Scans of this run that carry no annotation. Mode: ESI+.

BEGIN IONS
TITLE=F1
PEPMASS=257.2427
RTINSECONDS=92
83.050 53
83.085 56
86.057 45
89.066 59
132.101 45
141.100 62
144.982 46
153.126 46
167.084 48
186.920 46
199.106 51
214.106 52
217.016 58
217.095 44
234.062 63
239.147 52
240.136 52
257.241 100
END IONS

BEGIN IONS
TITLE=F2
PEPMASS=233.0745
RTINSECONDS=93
87.099 87
132.097 80
133.098 69
135.094 74
141.010 48
142.069 74
144.104 66
162.002 87
163.014 70
178.040 100
193.042 52
198.927 85
202.015 79
205.122 97
208.985 97
221.084 67
END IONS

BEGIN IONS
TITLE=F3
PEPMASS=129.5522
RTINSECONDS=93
91.031 100
99.125 23
100.035 73
107.010 77
110.972 94
111.050 71
113.066 92
115.962 52
118.046 100
127.009 99
127.049 68
END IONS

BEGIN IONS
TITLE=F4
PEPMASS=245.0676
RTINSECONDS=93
162.989 60
180.070 58
181.046 47
181.070 61
187.093 63
189.996 62
199.058 53
205.036 55
205.102 50
216.050 60
217.085 100
219.150 64
222.213 54
225.010 66
226.113 64
228.159 89
229.095 62
245.067 79
END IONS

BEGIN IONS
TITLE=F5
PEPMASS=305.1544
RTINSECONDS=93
116.069 26
122.045 23
137.072 20
144.059 23
171.091 26
183.111 22
187.080 22
207.059 21
221.037 26
228.138 20
273.111 30
277.059 22
278.923 20
281.058 20
286.108 21
287.197 25
303.209 21
305.157 100
END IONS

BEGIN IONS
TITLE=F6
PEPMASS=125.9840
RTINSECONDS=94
78.042 29
84.958 100
93.984 30
97.061 27
100.992 26
102.966 22
102.992 32
107.088 30
111.113 8
111.932 12
115.027 69
115.051 37
115.969 21
117.981 20
124.052 36
124.079 23
125.984 33
END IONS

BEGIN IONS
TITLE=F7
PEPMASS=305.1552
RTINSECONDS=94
86.024 26
97.032 32
97.097 23
116.070 47
125.098 24
132.099 26
133.103 45
145.114 34
169.048 28
175.073 26
184.041 30
193.087 28
218.076 26
229.071 26
261.144 25
268.069 26
303.189 26
305.155 100
END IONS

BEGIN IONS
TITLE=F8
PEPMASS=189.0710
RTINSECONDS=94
116.974 13
118.044 17
118.068 24
125.987 12
141.050 16
144.023 15
144.047 18
144.084 18
145.083 16
146.058 100
147.067 16
147.932 15
148.980 14
160.972 18
162.004 13
169.063 17
170.061 15
189.072 47
END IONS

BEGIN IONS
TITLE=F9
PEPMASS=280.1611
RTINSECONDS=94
113.038 21
116.070 20
136.072 22
158.014 26
169.058 22
189.106 21
198.901 24
200.090 26
217.072 24
222.156 17
229.990 18
237.049 21
238.126 23
251.149 25
261.134 17
261.186 18
277.072 28
280.160 100
END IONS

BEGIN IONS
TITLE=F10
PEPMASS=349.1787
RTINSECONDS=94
103.061 19
143.106 18
170.059 20
181.059 25
183.062 22
185.085 16
188.070 19
194.053 18
199.846 21
217.072 16
263.084 15
301.175 16
303.209 20
305.174 15
321.073 20
325.083 17
340.976 18
349.182 100
END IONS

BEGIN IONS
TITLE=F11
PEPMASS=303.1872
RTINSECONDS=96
136.076 78
143.105 72
172.097 90
181.056 73
182.051 82
183.068 60
183.116 72
188.160 100
191.034 69
191.062 92
196.166 77
199.061 69
207.213 94
226.895 67
245.066 100
267.060 63
267.125 70
277.057 83
END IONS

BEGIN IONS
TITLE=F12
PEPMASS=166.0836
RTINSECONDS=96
93.043 51
105.065 47
109.064 38
120.080 73
122.092 43
125.984 100
130.999 38
137.055 44
139.036 46
139.075 48
143.994 43
145.042 55
146.060 48
149.072 37
149.114 46
153.030 55
154.063 77
162.006 57
END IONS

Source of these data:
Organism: Homo sapiens
MS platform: maXis
Study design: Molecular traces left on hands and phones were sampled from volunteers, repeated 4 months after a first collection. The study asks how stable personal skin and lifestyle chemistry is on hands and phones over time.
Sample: time: 4 months after first collection (Time2); method: maXis Impact, ESI positive; material: hand skin swab; extract: ethanol-water (1:1)
Study: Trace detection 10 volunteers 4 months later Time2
